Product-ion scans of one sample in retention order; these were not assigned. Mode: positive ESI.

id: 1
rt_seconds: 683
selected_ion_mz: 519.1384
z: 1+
masses: [96.9476, 147.0662, 149.0451, 167.0548, 211.2382, 221.0842, 223.0635, 225.0417, 233.2061, 281.0513, 299.0620, 326.9648, 341.0185, 344.9784, 359.0239, 361.2429, 415.0388, 509.2625]
heights: [6, 22, 71, 9, 6, 18, 8, 9, 6, 100, 86, 22, 21, 35, 9, 5, 24, 6]

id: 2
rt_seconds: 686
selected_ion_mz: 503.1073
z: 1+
masses: [123.0406, 147.0658, 149.0450, 167.0556, 221.0845, 225.0439, 239.0951, 264.2682, 281.0514, 299.0621, 324.9867, 326.9662, 341.0181, 344.9767, 359.0289, 399.0088, 415.0371, 417.9715]
heights: [1, 21, 100, 17, 25, 2, 8, 2, 80, 73, 2, 25, 20, 41, 20, 2, 50, 1]

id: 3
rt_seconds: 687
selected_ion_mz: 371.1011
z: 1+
masses: [101.0599, 106.0860, 109.1020, 123.0415, 123.0806, 127.0761, 149.0452, 183.0632, 255.1224, 266.9992, 268.9785, 281.0510, 283.1157, 285.0100, 299.0622, 325.3300, 339.0379, 355.0706]
heights: [1, 2, 1, 1, 1, 1, 5, 3, 3, 39, 4, 6, 1, 100, 7, 2, 2, 68]

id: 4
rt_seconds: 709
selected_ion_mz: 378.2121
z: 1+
masses: [95.0750, 99.0612, 111.0569, 113.0448, 115.0687, 123.1419, 139.0697, 153.1589, 157.0813, 247.9986, 280.1151, 287.0238, 290.3035, 318.3450, 343.1501, 359.3589, 360.3129, 361.2816]
heights: [29, 54, 46, 59, 47, 56, 15, 15, 43, 45, 14, 20, 16, 16, 23, 20, 100, 99]

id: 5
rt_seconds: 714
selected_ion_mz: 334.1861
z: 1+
masses: [99.1350, 101.1351, 109.1200, 111.1093, 115.1472, 127.0187, 131.1467, 149.0984, 157.1341, 167.1353, 169.1123, 171.1310, 204.2298, 274.2002, 299.2179, 306.2879, 316.1922, 317.2070]
heights: [22, 32, 18, 18, 32, 10, 8, 11, 16, 15, 30, 35, 13, 21, 15, 11, 89, 100]

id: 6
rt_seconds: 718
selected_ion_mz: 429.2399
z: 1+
masses: [123.0294, 239.1044, 255.1796, 267.1994, 283.3194, 297.2513, 299.1064, 309.2832, 311.3383, 341.0126, 355.3109, 359.0414, 369.2777, 371.1677, 383.1936, 393.2867, 411.1209, 412.2551]
heights: [11, 10, 8, 8, 9, 20, 15, 11, 14, 100, 16, 22, 23, 15, 13, 11, 96, 38]

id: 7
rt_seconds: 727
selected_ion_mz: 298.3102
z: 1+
masses: [112.0588, 156.1158, 166.1866, 179.0517, 209.1203, 210.2338, 234.2382, 238.1499, 239.1507, 240.1649, 252.1192, 253.2591, 256.1277, 262.1519, 269.1285, 280.1752, 281.2401, 282.1604]
heights: [4, 2, 3, 2, 2, 8, 5, 4, 8, 4, 14, 4, 7, 7, 2, 100, 39, 19]

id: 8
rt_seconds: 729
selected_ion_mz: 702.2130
masses: [109.0654, 138.8856, 149.0456, 223.0643, 225.0429, 261.8700, 281.0512, 285.0103, 297.0802, 299.0628, 306.6963, 341.0170, 355.0707, 359.0292, 368.0646, 371.1021, 429.0897, 587.8212]
heights: [3, 3, 5, 25, 6, 3, 17, 11, 7, 14, 3, 22, 100, 27, 3, 15, 22, 3]

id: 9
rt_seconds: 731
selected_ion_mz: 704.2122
masses: [223.0223, 297.0150, 299.1082, 355.1215, 357.1035, 371.1048, 372.1379, 373.1314, 429.0834, 430.1440, 431.1386, 445.0965, 446.1634, 447.1523, 521.1454, 653.2940, 667.7527, 669.1432]
heights: [14, 9, 9, 10, 14, 22, 13, 26, 16, 12, 32, 31, 21, 65, 8, 9, 8, 100]

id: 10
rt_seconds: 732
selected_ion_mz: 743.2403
masses: [311.2260, 369.3100, 381.0675, 399.3661, 439.2638, 455.3930, 499.4720, 524.1013, 553.3508, 611.4861, 613.4886, 654.5166, 683.4335, 685.4739, 697.4678, 699.2874, 707.6979, 725.2451]
heights: [23, 20, 25, 22, 20, 21, 20, 29, 20, 20, 100, 21, 75, 26, 29, 30, 24, 97]

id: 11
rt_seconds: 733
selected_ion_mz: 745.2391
masses: [195.0723, 324.0574, 426.9592, 487.3520, 499.2320, 517.5615, 561.6027, 575.5287, 613.3694, 615.5040, 641.6186, 671.6552, 684.6295, 685.5085, 686.4553, 709.7526, 727.7225, 728.5460]
heights: [13, 11, 12, 11, 17, 16, 13, 11, 23, 24, 13, 16, 17, 100, 68, 13, 39, 14]

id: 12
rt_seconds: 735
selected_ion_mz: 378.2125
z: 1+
masses: [95.1297, 97.0574, 99.0606, 101.0678, 109.0860, 111.1369, 112.9843, 115.1088, 123.0784, 141.0799, 157.1522, 195.1002, 248.1704, 290.1726, 318.0471, 359.3188, 360.2838, 361.1414]
heights: [27, 51, 56, 30, 19, 35, 48, 49, 32, 43, 67, 21, 56, 17, 26, 41, 64, 100]

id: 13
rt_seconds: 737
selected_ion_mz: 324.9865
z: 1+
masses: [123.0626, 137.1005, 167.1961, 181.1328, 193.1674, 195.1725, 209.1187, 225.0899, 237.2386, 265.1280, 267.1922, 279.2537, 283.3125, 289.2286, 291.1744, 306.3591, 307.2277, 307.9791]
heights: [13, 11, 7, 6, 5, 6, 6, 7, 11, 23, 14, 22, 5, 14, 5, 22, 100, 5]

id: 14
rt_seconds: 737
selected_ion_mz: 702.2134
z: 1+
masses: [98.8597, 149.0458, 184.0744, 223.0641, 225.0443, 267.0000, 281.0512, 285.0100, 297.0839, 299.0623, 341.0187, 355.0709, 359.0291, 414.4886, 416.9103, 429.0876, 619.5604, 671.7443]
heights: [5, 12, 15, 31, 9, 10, 24, 26, 6, 20, 30, 100, 26, 5, 5, 13, 5, 5]

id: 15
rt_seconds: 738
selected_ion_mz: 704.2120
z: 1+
masses: [223.1340, 225.1149, 297.2015, 355.1178, 357.1894, 371.1928, 372.3894, 373.2145, 429.2028, 430.2323, 431.0898, 445.1690, 446.1843, 447.1354, 521.1337, 667.6652, 669.1779, 687.1972]
heights: [12, 10, 6, 6, 12, 25, 13, 26, 15, 18, 42, 29, 24, 72, 9, 9, 100, 13]

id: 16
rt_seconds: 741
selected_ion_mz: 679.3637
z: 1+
masses: [391.4019, 435.3264, 463.3671, 475.3523, 479.4566, 491.4923, 549.3936, 565.3937, 591.4179, 605.5217, 618.8661, 619.5613, 621.5172, 633.7383, 643.4428, 649.9562, 661.4467, 662.5556]
heights: [12, 14, 17, 16, 13, 16, 25, 12, 20, 13, 14, 13, 53, 14, 22, 11, 100, 80]

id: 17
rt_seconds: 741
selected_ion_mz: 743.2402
masses: [293.1497, 309.1617, 311.2454, 441.2348, 483.3873, 497.2767, 527.4495, 611.2993, 613.3391, 643.3882, 654.4992, 655.4012, 669.5804, 683.4018, 685.3771, 687.3572, 724.4959, 725.4956]
heights: [18, 19, 18, 25, 19, 19, 18, 18, 97, 18, 17, 32, 31, 62, 44, 20, 34, 100]

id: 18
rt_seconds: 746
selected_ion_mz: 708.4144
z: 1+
masses: [237.0433, 425.4069, 440.2825, 444.3469, 465.3740, 491.3950, 520.1738, 546.3133, 587.3925, 621.3716, 622.3912, 623.5068, 631.8344, 645.6227, 646.6525, 648.4807, 689.6134, 691.9111]
heights: [4, 4, 4, 4, 6, 8, 9, 4, 4, 100, 27, 5, 5, 4, 6, 11, 11, 5]

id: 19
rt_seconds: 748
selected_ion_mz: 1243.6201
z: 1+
masses: [435.2773, 454.2178, 509.2902, 510.3423, 621.4899, 622.4058, 623.4626, 683.5021, 999.9561]
heights: [2, 1, 2, 2, 64, 100, 54, 1, 1]

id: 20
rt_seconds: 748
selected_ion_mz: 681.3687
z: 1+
masses: [375.3726, 379.4502, 406.1270, 452.1454, 475.2495, 535.4373, 551.3098, 563.6907, 593.4954, 621.3746, 622.3669, 623.3104, 625.2320, 637.6245, 639.3270, 662.6480, 663.5441, 672.3949]
heights: [4, 5, 5, 5, 5, 4, 9, 6, 4, 40, 100, 6, 8, 5, 37, 7, 10, 9]

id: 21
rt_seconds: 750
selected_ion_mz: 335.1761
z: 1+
masses: [193.1372, 205.0942, 215.2350, 223.1498, 231.2869, 243.2097, 253.2042, 269.3053, 271.2272, 271.8654, 277.1655, 279.1482, 281.1912, 283.2428, 295.2906, 299.3696, 305.2123, 317.3207]
heights: [5, 5, 9, 22, 1, 52, 1, 1, 38, 1, 9, 100, 9, 3, 4, 1, 2, 5]

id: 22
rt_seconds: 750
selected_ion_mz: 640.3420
masses: [239.1828, 297.2614, 387.2998, 388.3461, 410.4003, 433.2375, 434.2278, 452.3070, 466.5468, 542.6988, 558.4733, 578.3217, 583.3628, 584.3023, 587.5591, 605.5330, 622.8305, 623.4567]
heights: [5, 3, 9, 9, 3, 19, 40, 3, 4, 3, 6, 4, 7, 61, 5, 4, 24, 100]

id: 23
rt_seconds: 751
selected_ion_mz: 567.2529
masses: [118.0033, 216.1468, 223.0520, 224.0540, 272.2090, 278.1612, 279.1130, 280.1190, 377.0921, 378.0950, 379.1006, 397.4509, 454.1278, 455.1302, 509.1762, 510.1886, 511.1926, 567.2536]
heights: [3, 8, 5, 6, 7, 3, 9, 7, 22, 24, 5, 4, 12, 12, 4, 17, 45, 100]

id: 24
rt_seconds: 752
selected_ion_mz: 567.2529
masses: [215.1985, 216.1228, 242.2262, 271.2610, 272.2091, 273.2231, 279.2103, 280.1288, 281.2303, 335.1647, 336.2161, 337.1823, 454.1581, 455.1628, 509.2967, 510.2608, 511.2339, 549.4476]
heights: [3, 3, 3, 4, 7, 4, 4, 3, 2, 6, 10, 8, 6, 5, 9, 67, 100, 3]

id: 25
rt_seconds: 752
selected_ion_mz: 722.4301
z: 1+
masses: [184.0568, 419.2969, 539.6160, 621.4349, 704.5165, 705.5153]
heights: [100, 1, 1, 2, 1, 7]

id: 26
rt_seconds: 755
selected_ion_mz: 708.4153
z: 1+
masses: [184.1233, 431.0117, 437.4080, 462.4659, 546.5073, 578.5430, 594.4284, 621.3315, 622.3903, 623.6048, 646.5015, 647.6343, 650.5914, 663.5560, 680.2945, 689.8448, 690.6230, 691.5736]
heights: [16, 15, 12, 20, 22, 15, 14, 100, 40, 21, 15, 14, 13, 11, 19, 23, 60, 43]

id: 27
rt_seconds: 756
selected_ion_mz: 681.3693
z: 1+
masses: [184.0459, 295.0350, 367.3375, 439.2652, 465.2203, 491.4823, 507.3979, 535.4231, 549.3683, 551.4141, 565.3003, 593.4314, 607.3724, 621.4353, 622.4138, 637.1740, 663.5889, 664.5436]
heights: [17, 16, 13, 12, 11, 12, 14, 13, 14, 25, 14, 19, 13, 66, 100, 22, 64, 18]

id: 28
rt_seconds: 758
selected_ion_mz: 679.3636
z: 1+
masses: [184.0259, 185.1183, 407.2841, 433.1492, 475.2346, 506.9726, 535.2182, 545.3290, 549.3823, 565.4972, 574.8441, 591.4430, 618.8947, 619.7324, 621.2704, 649.9297, 661.6137, 662.5797]
heights: [100, 8, 11, 9, 6, 7, 10, 9, 10, 12, 7, 16, 13, 8, 19, 8, 56, 24]

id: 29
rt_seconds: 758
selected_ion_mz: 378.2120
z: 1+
masses: [97.1269, 99.1189, 101.1321, 113.1192, 123.1157, 124.1142, 141.1586, 155.1742, 157.1433, 231.0886, 248.1806, 287.2938, 290.2203, 318.2364, 332.3920, 343.3368, 360.2418, 361.2483]
heights: [74, 82, 32, 46, 36, 16, 59, 16, 58, 15, 64, 14, 18, 25, 12, 14, 100, 74]

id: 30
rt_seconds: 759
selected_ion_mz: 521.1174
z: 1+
masses: [223.0597, 225.0743, 281.0791, 297.0258, 298.9991, 349.2575, 391.1700, 407.3599, 433.2214, 458.4560, 459.4573, 461.2913, 463.3111, 475.3951, 485.3747, 502.5680, 503.3148, 504.3273]
heights: [48, 6, 73, 37, 55, 5, 6, 5, 8, 4, 4, 17, 7, 6, 6, 62, 100, 23]

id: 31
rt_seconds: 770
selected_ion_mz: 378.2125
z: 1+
masses: [85.1144, 97.0541, 99.0898, 101.0779, 111.1250, 113.1313, 115.0819, 123.1462, 141.0922, 142.1068, 155.1537, 157.1619, 248.1399, 318.1362, 343.2088, 359.3540, 360.3237, 361.2863]
heights: [12, 32, 62, 29, 31, 39, 53, 29, 25, 13, 17, 27, 34, 29, 31, 40, 100, 71]

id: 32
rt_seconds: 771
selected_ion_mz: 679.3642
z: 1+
masses: [184.0758, 185.0976, 319.2233, 435.3784, 477.4288, 491.4630, 537.4985, 549.4302, 567.2686, 591.4930, 617.4153, 619.2088, 621.5423, 623.3997, 635.3050, 644.2776, 661.4826, 662.5321]
heights: [100, 8, 1, 1, 2, 1, 2, 6, 2, 1, 1, 5, 3, 2, 2, 2, 17, 11]

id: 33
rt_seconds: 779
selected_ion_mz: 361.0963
masses: [132.1373, 147.0531, 159.0265, 165.0959, 211.0487, 215.1203, 223.1370, 229.0143, 279.0883, 287.2300, 297.2336, 301.1754, 305.0084, 315.2068, 325.2487, 331.0507, 343.2232, 344.2532]
heights: [3, 3, 2, 3, 2, 4, 9, 2, 27, 2, 2, 3, 100, 3, 3, 2, 21, 5]

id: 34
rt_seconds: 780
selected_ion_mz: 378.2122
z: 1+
masses: [99.0870, 101.0195, 113.0641, 115.0990, 123.0976, 137.0948, 141.0645, 157.1386, 164.0131, 248.0454, 311.2646, 318.2243, 320.2252, 331.2745, 343.1439, 360.2578, 361.2004, 363.2935]
heights: [83, 45, 35, 74, 28, 28, 37, 24, 16, 57, 15, 22, 13, 14, 21, 100, 80, 15]

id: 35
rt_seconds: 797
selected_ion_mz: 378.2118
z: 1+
masses: [99.0383, 109.1215, 111.0994, 113.0916, 115.1451, 137.0892, 141.1315, 155.1484, 157.0590, 165.2049, 171.0548, 191.2140, 248.2094, 318.1727, 319.3931, 343.2062, 360.1508, 361.1541]
heights: [61, 17, 26, 39, 52, 14, 43, 11, 37, 11, 10, 11, 40, 19, 10, 21, 100, 75]

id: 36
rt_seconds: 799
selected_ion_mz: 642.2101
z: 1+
masses: [144.0827, 149.0442, 186.8132, 221.0850, 223.0095, 223.0638, 237.0798, 281.0512, 285.0095, 299.0617, 341.0182, 355.0705, 359.0297, 371.1074, 402.0720, 435.2727, 502.2365, 573.3750]
heights: [4, 5, 5, 6, 4, 14, 39, 18, 26, 15, 16, 100, 15, 5, 5, 5, 5, 4]

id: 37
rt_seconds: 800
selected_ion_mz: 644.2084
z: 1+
masses: [90.9195, 104.0295, 153.1329, 237.0798, 281.0569, 287.0050, 292.9088, 314.0367, 343.6623, 347.1512, 355.0713, 356.0724, 357.0670, 417.9810, 434.7267, 472.0696, 541.0380, 626.6046]
heights: [36, 36, 38, 97, 57, 64, 41, 48, 39, 42, 68, 60, 100, 41, 42, 44, 41, 41]

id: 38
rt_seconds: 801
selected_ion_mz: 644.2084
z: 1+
masses: [223.0722, 224.1111, 225.0631, 355.0976, 356.1298, 357.1416, 371.2000, 372.2196, 373.1615, 445.2315, 446.1486, 447.2422, 579.2813, 593.4916, 595.1252, 609.2219, 626.4551, 627.6307]
heights: [8, 3, 6, 9, 7, 16, 17, 9, 23, 4, 4, 16, 4, 3, 100, 19, 3, 7]

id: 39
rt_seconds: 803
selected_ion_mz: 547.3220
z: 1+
masses: [121.1050, 135.1582, 219.2687, 237.2952, 311.2822, 339.2471, 357.2422, 417.2418, 459.3458, 473.4170, 486.7224, 487.3737, 489.2714, 511.6685, 528.4423, 529.3875, 530.3371, 538.5905]
heights: [7, 8, 11, 38, 100, 25, 6, 19, 10, 10, 6, 10, 16, 8, 16, 93, 51, 8]

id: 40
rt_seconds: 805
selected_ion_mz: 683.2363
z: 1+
masses: [321.2149, 323.2232, 367.3735, 381.3265, 411.2533, 439.1829, 493.3784, 495.3140, 497.4106, 553.2903, 595.1190, 609.4004, 623.3528, 624.4710, 625.3817, 664.5193, 665.5129, 666.4777]
heights: [20, 26, 22, 25, 20, 30, 26, 29, 23, 62, 93, 25, 60, 24, 38, 21, 100, 23]

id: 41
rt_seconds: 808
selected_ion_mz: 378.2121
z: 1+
masses: [95.0986, 97.0736, 99.0876, 101.0815, 115.0843, 137.1101, 141.1808, 142.1322, 157.0378, 171.1657, 231.1682, 248.1767, 318.1725, 320.3260, 343.2561, 359.3915, 360.3095, 361.2527]
heights: [18, 37, 45, 19, 55, 13, 27, 12, 49, 18, 14, 34, 21, 11, 30, 22, 100, 52]

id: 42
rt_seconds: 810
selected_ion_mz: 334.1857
masses: [97.0896, 111.1383, 113.0692, 131.0541, 149.1501, 157.1302, 166.9518, 169.1362, 171.1403, 203.9215, 257.0829, 271.1698, 274.2366, 276.0128, 288.2899, 299.1660, 316.2043, 317.1502]
heights: [27, 16, 24, 10, 10, 21, 10, 23, 24, 16, 10, 14, 18, 13, 10, 13, 83, 100]

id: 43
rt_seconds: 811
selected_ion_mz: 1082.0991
masses: [573.0483, 601.0732, 619.0663, 1062.9294, 1063.6198, 1064.9670]
heights: [42, 54, 6, 4, 1, 100]

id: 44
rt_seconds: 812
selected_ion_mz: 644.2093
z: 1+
masses: [355.1706, 357.1842, 371.2519, 372.2468, 373.1601, 447.1789, 471.1258, 500.3673, 514.3151, 584.3077, 585.5974, 595.1442, 608.8799, 609.5608, 625.6247, 626.5186, 627.5262, 635.3234]
heights: [11, 12, 18, 10, 39, 12, 11, 10, 14, 12, 10, 100, 18, 26, 14, 33, 44, 16]

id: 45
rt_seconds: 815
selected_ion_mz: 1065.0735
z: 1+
masses: [529.3224, 536.4501, 573.0964, 593.3918, 601.0370, 679.5014, 772.3516, 779.4497, 821.5140, 935.5452, 963.0264, 970.8027, 1002.6782, 1004.7355, 1021.8348, 1042.9429, 1046.7640, 1047.8073]
heights: [6, 6, 100, 5, 67, 5, 5, 5, 6, 9, 6, 5, 5, 9, 5, 6, 9, 7]

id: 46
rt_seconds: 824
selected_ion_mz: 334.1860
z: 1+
masses: [97.1153, 99.1017, 101.1199, 113.1184, 115.0231, 123.1602, 141.0999, 149.0933, 157.1376, 169.2201, 171.2004, 204.2006, 243.0809, 267.1871, 290.2773, 299.2549, 316.2532, 317.1953]
heights: [22, 21, 22, 17, 16, 9, 8, 16, 11, 28, 32, 16, 8, 9, 9, 29, 52, 100]

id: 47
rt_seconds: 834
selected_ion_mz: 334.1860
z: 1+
masses: [97.0890, 101.1385, 109.1366, 111.1208, 113.1383, 115.0924, 149.0844, 155.1819, 157.1458, 166.9262, 169.0519, 171.0872, 187.1852, 204.2286, 274.2026, 299.2900, 316.2349, 317.2139]
heights: [31, 15, 13, 12, 11, 14, 16, 12, 12, 11, 26, 23, 7, 8, 14, 11, 46, 100]

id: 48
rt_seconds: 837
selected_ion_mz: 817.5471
masses: [219.1372, 252.8694, 427.2657, 433.3325, 457.3484, 513.2814, 557.3306, 585.2538, 627.3714, 632.5346, 687.5350, 688.4315, 729.2692, 757.3693, 758.6934, 773.4478, 799.6589, 800.4503]
heights: [44, 21, 21, 36, 37, 25, 27, 21, 28, 26, 100, 30, 21, 69, 26, 30, 86, 50]

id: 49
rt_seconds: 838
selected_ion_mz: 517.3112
masses: [123.0509, 139.1201, 197.1704, 221.1621, 255.0719, 327.2025, 355.1810, 369.2524, 387.2297, 429.2527, 443.3368, 457.3841, 459.3612, 473.4202, 481.3131, 498.7722, 499.4320, 500.4076]
heights: [11, 10, 10, 36, 13, 10, 23, 10, 23, 39, 22, 38, 32, 18, 16, 15, 100, 43]

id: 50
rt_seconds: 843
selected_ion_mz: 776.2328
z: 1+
masses: [125.0000, 149.0450, 184.0737, 185.0774, 223.0638, 225.0435, 266.9999, 281.0515, 285.0101, 299.0624, 341.0181, 344.9797, 355.0708, 359.0291, 371.1010, 415.0373, 429.0903, 689.4157]
heights: [3, 10, 100, 12, 16, 7, 7, 20, 19, 18, 21, 2, 62, 22, 3, 4, 5, 3]

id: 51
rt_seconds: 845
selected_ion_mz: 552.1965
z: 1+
masses: [205.2390, 219.2653, 334.2499, 349.4222, 351.3348, 421.3640, 445.1574, 463.4401, 465.3278, 491.4381, 492.5048, 493.3403, 494.4225, 495.3423, 517.2617, 533.5543, 534.4166, 535.4100]
heights: [26, 20, 34, 17, 16, 18, 47, 19, 19, 28, 38, 17, 24, 16, 27, 79, 100, 90]

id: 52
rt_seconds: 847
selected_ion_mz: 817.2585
masses: [369.3758, 371.1211, 419.3661, 445.3893, 503.2859, 573.3594, 595.1282, 601.4066, 627.4274, 629.4420, 687.2687, 697.6554, 757.5852, 759.3654, 772.3155, 798.7222, 799.6932, 800.8486]
heights: [21, 21, 22, 21, 23, 21, 25, 21, 28, 40, 37, 27, 55, 60, 23, 47, 100, 42]

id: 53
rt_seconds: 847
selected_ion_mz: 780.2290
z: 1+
masses: [283.0414, 357.1075, 371.1620, 372.0793, 373.1302, 374.1982, 431.0917, 433.1063, 447.1495, 448.1287, 449.1640, 505.1376, 506.1675, 507.1179, 521.2040, 523.1909, 744.1318, 745.1808]
heights: [6, 10, 6, 7, 14, 5, 13, 6, 13, 5, 6, 16, 11, 20, 6, 5, 10, 100]

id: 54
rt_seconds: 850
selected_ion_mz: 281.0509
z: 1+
masses: [123.1218, 153.1079, 169.0667, 193.1623, 195.1042, 197.2524, 205.1951, 207.2273, 209.0284, 219.2373, 221.2155, 223.1593, 235.1619, 245.2095, 253.2980, 262.1850, 263.1602, 264.2309]
heights: [14, 3, 8, 16, 4, 2, 5, 3, 3, 3, 18, 6, 25, 20, 5, 7, 100, 3]

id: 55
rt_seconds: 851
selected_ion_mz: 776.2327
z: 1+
masses: [149.0453, 167.0555, 184.0734, 207.0323, 221.0847, 223.0639, 225.0442, 266.9997, 281.0515, 285.0102, 299.0623, 341.0186, 344.9753, 355.0708, 359.0290, 371.1003, 415.0367, 429.0906]
heights: [14, 2, 18, 3, 3, 25, 9, 13, 34, 32, 32, 39, 3, 100, 32, 4, 5, 11]

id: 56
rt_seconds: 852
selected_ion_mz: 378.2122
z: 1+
masses: [95.0845, 97.0994, 99.1155, 111.1416, 113.1507, 115.1464, 123.1110, 129.1717, 141.1587, 155.1209, 157.0726, 231.1875, 248.3021, 318.1280, 342.3508, 343.2060, 360.2600, 361.2774]
heights: [26, 65, 69, 38, 63, 53, 33, 12, 41, 17, 41, 15, 32, 23, 14, 26, 100, 86]

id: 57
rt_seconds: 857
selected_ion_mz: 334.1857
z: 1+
masses: [97.0458, 99.0830, 101.0046, 109.0622, 111.1195, 115.0321, 123.1227, 157.1108, 167.1620, 169.1599, 171.1082, 234.1262, 257.3009, 274.2575, 298.1590, 299.1337, 316.2534, 317.1301]
heights: [34, 19, 23, 21, 16, 22, 25, 13, 15, 16, 44, 14, 12, 18, 17, 13, 78, 100]

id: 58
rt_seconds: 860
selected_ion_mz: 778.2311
masses: [184.1038, 282.9821, 371.2061, 429.1404, 431.3257, 447.0739, 505.2261, 521.2855, 577.0889, 647.4282, 648.5676, 717.4679, 718.5126, 720.5225, 726.8816, 743.1246, 759.7862, 760.6213]
heights: [18, 7, 14, 8, 13, 13, 22, 12, 7, 8, 12, 10, 12, 9, 8, 100, 32, 20]

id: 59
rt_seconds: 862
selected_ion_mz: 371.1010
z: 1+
masses: [106.0866, 123.0417, 133.0860, 149.0454, 181.0836, 266.9996, 268.9792, 281.0519, 285.0102, 299.0620, 339.0404, 355.0709]
heights: [1, 1, 1, 5, 1, 39, 2, 7, 100, 6, 3, 68]

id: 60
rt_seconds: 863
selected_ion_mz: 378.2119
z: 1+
masses: [97.0900, 99.1202, 101.0793, 109.0212, 111.1076, 113.0541, 115.0159, 123.0834, 141.0579, 142.0849, 155.0748, 157.0258, 248.1392, 318.1074, 320.2035, 343.2664, 360.2505, 361.1201]
heights: [49, 81, 33, 12, 42, 54, 49, 52, 32, 13, 13, 54, 45, 33, 17, 33, 88, 100]

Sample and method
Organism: Homo sapiens
Mass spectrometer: LTQ Orbitrap Velos
Sample: treatment: mock infection (no virus); material: hepatocarcinoma cell line cells; time: 24 h; method: lipidomics LC-MS/MS positive mode, LTQ Orbitrap Velos; extract: chloroform/methanol lipid phase (MPLEx)
Project: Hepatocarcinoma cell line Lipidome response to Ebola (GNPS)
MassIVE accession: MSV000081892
